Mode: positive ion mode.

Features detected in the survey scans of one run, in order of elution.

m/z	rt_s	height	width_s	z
111.515	438	8.6e0	8	-
141.958	439	4.2e1	12	-
156.973	439	1.8e1	4	-
112.016	440	3.3e1	9	-
169.980	442	2.1e1	5	-
143.956	442	1.9e1	5	-
157.088	443	1.0e1	7	-
149.953	443	1.2e1	5	-
112.013	444	3.2e1	7	-
303.890	444	1.5e1	4	-
186.957	445	5.2e1	6	-
102.026	445	8.1e0	4	-
127.030	445	8.1e0	5	-
154.977	445	1.2e1	4	-
112.515	447	8.1e0	12	-
169.976	448	2.1e1	8	-
115.964	448	2.0e1	19	-
111.518	449	1.3e1	14	-
139.987	450	1.7e1	7	-
156.968	450	1.7e1	8	-
130.004	450	8.1e0	7	-
158.000	450	1.7e1	9	-
117.964	451	8.1e0	5	-
184.991	451	9.1e0	3	-
165.124	452	3.1e1	4	-
323.086	452	2.7e1	5	-
145.930	452	1.8e1	3	-
112.014	453	3.8e1	20	-
165.127	453	2.8e1	3	-
159.966	453	1.6e1	8	-
140.996	453	1.1e1	5	-
110.016	455	1.9e1	10	-
157.998	455	1.4e1	3	-
736.393	455	1.3e1	3	-
114.965	455	9.1e0	3	-
525.111	455	7.1e0	4	-
149.130	455	4.7e1	6	1
159.117	455	2.3e1	6	-
388.164	455	1.5e1	5	-
425.190	455	9.1e0	3	-
177.126	456	3.2e1	7	-
176.075	456	8.1e0	5	-
385.162	456	5.7e1	6	-
177.122	456	2.8e1	4	-
301.249	456	2.2e1	6	-
133.097	456	1.3e1	5	-
387.170	457	4.4e1	6	-
362.285	457	4.2e1	6	-
213.143	457	2.5e1	5	-
169.981	457	1.8e1	4	-
171.989	457	1.4e1	6	-
266.058	457	6.2e1	6	-
267.067	457	3.5e1	5	-
241.881	457	1.4e1	7	-
251.078	457	8.6e0	5	-
156.967	459	1.1e1	6	-
100.011	459	8.1e0	6	-
269.170	460	2.1e1	4	-
143.070	460	8.1e0	5	-
119.083	461	2.5e1	5	-
111.984	461	2.4e1	5	-
137.131	461	2.2e1	4	-
749.300	461	1.0e1	2	-
237.143	462	5.4e1	5	-
133.094	462	1.9e1	5	-
198.151	462	1.3e1	4	-
121.100	462	1.5e1	4	-
536.157	462	1.3e1	4	-
105.065	462	1.3e1	4	-
227.121	463	2.6e1	3	-
239.062	463	1.6e1	5	-
167.138	463	8.1e0	5	-
141.954	464	3.6e1	3	-
119.088	465	1.8e1	2	-
145.926	465	1.6e1	10	-
101.066	465	9.1e0	3	-
112.961	466	2.2e1	7	-
111.518	467	1.4e1	14	-
258.882	467	1.1e1	5	-
158.003	467	1.7e1	5	-
114.969	467	1.3e1	7	-
241.879	468	1.4e1	4	-
126.961	468	9.1e0	6	-
243.881	469	9.1e0	4	-
169.978	469	2.1e1	3	-
111.980	470	3.5e1	9	-
236.938	470	1.0e1	5	-
128.952	470	6.5e1	3	-
258.887	471	1.5e1	8	-
241.879	471	1.3e1	3	-
115.965	471	2.1e1	13	-
111.983	472	2.4e1	6	-
157.085	473	9.5e0	6	-
303.886	473	9.5e0	5	-
169.974	474	1.9e1	4	-
143.957	475	2.2e1	4	-
139.986	475	1.7e1	5	-
113.008	475	8.1e0	7	-
112.015	476	4.4e1	9	-
241.880	476	2.3e1	3	-
